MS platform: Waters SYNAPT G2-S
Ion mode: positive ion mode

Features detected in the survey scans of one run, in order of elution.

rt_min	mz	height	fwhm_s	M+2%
7.59	346.3088	4.8e2	40	-
7.59	285.3346	4.0e2	43	-
7.59	453.2129	3.7e2	32	-
7.59	538.1635	2.4e2	28	-
7.65	433.2466	1.5e3	16	-
7.65	238.0932	1.3e3	25	-
7.65	366.9001	9.3e2	28	-
7.65	222.1690	6.6e2	32	-
7.65	725.2239	5.1e2	23	-
7.65	177.1128	4.6e2	23	-
7.65	157.0976	4.4e2	25	-
7.65	102.9687	3.4e2	40	-
7.73	220.0820	1.1e3	25	-
7.73	284.3337	9.5e2	25	-
7.73	477.2942	5.7e2	25	-
7.73	721.5080	5.5e2	28	-
7.73	802.2616	5.4e2	20	-
7.73	283.1754	5.4e2	48	-
7.73	179.0351	5.3e2	20	-
7.73	276.0475	4.6e2	15	-
7.73	236.1644	3.9e2	40	-
7.73	388.2550	2.5e2	28	-
7.78	142.0865	1.3e3	23	-
7.78	180.1022	7.8e2	28	-
7.78	258.2791	7.4e2	28	-
7.78	100.0760	7.3e2	17	-
7.78	261.1296	6.4e2	28	-
7.78	273.1672	5.2e2	36	-
7.78	354.2835	4.8e2	45	-
7.78	120.9822	4.3e2	23	-
7.78	316.9816	4.0e2	28	-
7.78	195.1848	2.8e2	28	-
7.84	216.1705	1.8e3	15	-
7.84	109.0762	1.7e3	20	-
7.84	354.2368	1.2e3	20	-
7.84	217.1045	1.1e3	65	-
7.84	489.9072	9.3e2	28	-
7.84	479.9503	5.7e2	20	-
7.84	835.0087	5.4e2	15	-
7.84	751.2286	5.1e2	48	-
7.84	195.1226	4.9e2	20	-
7.84	209.1296	4.0e2	45	-
7.84	209.1985	3.4e2	28	-
7.84	280.1891	2.8e2	25	-
7.92	283.1211	1.8e3	33	-
7.92	124.0247	1.7e3	68	-
7.92	310.9628	1.6e3	28	-
7.92	444.1615	1.3e3	20	-
7.92	332.9550	1.2e3	37	-
7.92	473.9392	1.0e3	45	-
7.92	240.2672	9.3e2	45	-
7.92	203.9315	8.4e2	28	-
7.92	762.2017	6.4e2	20	-
7.92	308.1844	5.7e2	28	-
7.92	322.2077	5.1e2	53	-
7.98	233.0625	1.8e3	21	-
7.98	226.1443	1.1e3	32	-
7.98	707.9888	8.8e2	28	-
7.98	723.9627	8.7e2	37	-
7.98	457.9694	8.2e2	24	-
7.98	648.0504	8.0e2	20	-
7.98	309.2170	5.3e2	57	-
7.98	545.0251	5.1e2	32	-
7.98	557.9944	5.1e2	28	-
7.98	693.9990	4.9e2	40	-
7.98	515.5367	4.9e2	53	-
7.98	761.9113	4.7e2	25	-
7.98	187.9569	3.5e2	25	-
7.98	712.9741	3.1e2	35	-
7.98	758.5623	3.1e2	50	-
8.06	848.9822	1.8e3	33	-
8.06	812.0231	1.6e3	40	-
8.06	326.9423	1.6e3	40	-
8.06	701.9830	1.5e3	40	-
8.06	169.9857	1.5e3	48	-
8.06	560.9978	1.4e3	40	-
8.06	473.9332	1.3e3	25	-
8.06	827.0088	1.0e3	32	-
8.06	598.9511	8.3e2	20	-
8.06	457.9575	8.2e2	35	-
8.06	147.9913	8.2e2	40	-
8.06	294.9999	7.9e2	37	-
8.06	819.0157	7.8e2	20	-
8.06	576.9715	7.6e2	37	-
8.06	245.1489	7.3e2	21	-
8.06	670.0363	6.8e2	28	-
8.06	676.0162	6.6e2	28	-
8.06	704.9875	6.2e2	28	-
8.06	703.9811	6.0e2	35	-
8.06	684.0089	5.8e2	28	-
8.06	620.4997	5.4e2	25	-
8.06	817.0324	5.3e2	45	-
8.06	437.9751	4.9e2	32	-
8.06	767.4934	4.1e2	28	-
8.12	320.2057	1.7e3	24	-
8.12	648.0585	1.6e3	20	-
8.12	307.0939	1.6e3	15	-
8.12	493.1271	1.5e3	17	-
8.12	737.5269	1.1e3	28	-
8.12	675.0195	8.6e2	37	-
8.12	756.5084	8.6e2	33	-
8.12	594.5326	8.5e2	20	-
8.12	683.0064	8.1e2	24	-
8.12	188.0738	7.9e2	20	-
8.12	797.0506	7.6e2	35	-
8.12	294.9901	6.4e2	37	-
8.12	275.0009	5.6e2	25	-
8.12	613.5136	5.2e2	37	-
8.12	820.0023	4.9e2	28	-
8.12	830.0055	4.5e2	37	-
8.12	416.0352	3.1e2	37	-
8.20	781.0573	1.6e3	20	-
8.20	718.5492	1.6e3	25	-
8.20	252.0364	1.4e3	24	-
8.20	171.1491	1.3e3	64	-
8.20	800.0357	1.3e3	25	-
8.20	601.5224	1.2e3	24	-
8.20	415.0083	1.1e3	33	-
8.20	170.0633	1.1e3	15	-
8.20	311.1366	1.0e3	15	-
8.20	789.5480	9.3e2	15	-
8.20	165.9754	8.8e2	33	-
8.20	808.0181	7.9e2	28	-
8.20	140.0019	7.1e2	85	-
8.20	664.5318	6.8e2	20	-
8.20	612.5156	6.4e2	37	-
8.20	719.0536	6.3e2	15	-
8.20	230.1382	5.8e2	20	-
8.20	104.0706	5.2e2	15	-
8.20	667.0375	5.0e2	20	-
8.20	800.5393	4.4e2	37	-
8.20	226.1401	3.0e2	37	-
8.26	645.0543	1.7e3	15	-
8.26	355.2607	1.7e3	17	-
8.26	220.1175	1.7e3	28	-
8.26	142.1229	1.6e3	12	-
8.26	189.0176	1.3e3	45	-
8.26	127.0198	1.3e3	37	-
8.26	602.5245	1.1e3	20	-
8.26	657.0437	1.1e3	20	-
8.26	843.5651	1.1e3	20	-
8.26	738.5248	1.0e3	28	-
8.26	656.0422	9.9e2	25	-
8.26	373.2720	9.4e2	12	-
8.26	139.0500	9.3e2	20	-
8.26	833.5696	8.9e2	15	-
8.26	593.5362	8.8e2	25	-
8.26	832.5816	7.5e2	15	-
8.26	121.0399	7.4e2	32	-
8.26	820.0160	7.2e2	28	-
8.26	125.1131	7.0e2	28	-
8.26	356.0689	6.6e2	77	-
8.26	268.2626	5.5e2	68	-
8.26	323.1933	5.1e2	45	-
8.26	126.1275	5.0e2	45	-
8.32	230.2472	1.6e3	20	-
8.32	289.1748	1.4e3	12	-
8.32	255.0908	1.3e3	53	-
8.32	315.1891	1.2e3	17	-
8.32	276.1414	9.5e2	28	-
8.32	837.2347	8.9e2	57	-
8.32	215.1382	8.4e2	15	-
8.32	206.1021	8.0e2	17	-
8.32	593.3302	7.7e2	25	-
8.32	763.2112	7.1e2	77	-
8.32	168.0657	6.8e2	20	-
8.32	309.1801	5.7e2	32	-
8.32	571.3434	5.5e2	17	-
8.32	150.1131	5.3e2	28	-
8.32	166.1071	5.3e2	28	-
8.32	506.2758	5.1e2	41	-
8.32	191.0554	4.1e2	41	-
8.40	158.9964	1.2e3	16	-
8.40	186.0761	1.1e3	16	-
8.40	202.0679	1.1e3	16	-
8.40	174.1605	9.4e2	37	-
8.40	227.1392	6.0e2	57	-
8.40	514.5360	5.7e2	28	-
8.46	187.0797	7.2e2	16	-
8.46	144.0663	6.5e2	16	-
8.53	162.0763	8.8e2	16	-
8.53	143.0189	3.4e2	16	-
8.59	328.2218	1.8e3	28	-
8.59	340.2220	1.2e3	28	-
8.67	503.1052	3.9e2	20	-
8.73	782.1297	7.2e2	17	-
8.73	541.2600	6.4e2	24	-
8.73	166.0864	6.2e2	32	-
8.73	409.2738	4.0e2	44	-
8.79	298.8128	1.4e3	35	-
8.79	574.6315	1.3e3	28	-
8.79	708.1271	1.3e3	35	-
8.79	628.5758	1.1e3	28	-
8.79	648.5681	8.0e2	28	-
8.79	801.2478	7.3e2	57	-
8.79	138.9198	6.0e2	24	-
8.79	626.5853	4.1e2	32	-
8.87	422.8001	1.8e3	17	-
8.87	330.8183	1.5e3	20	-
8.87	514.7014	1.4e3	17	-
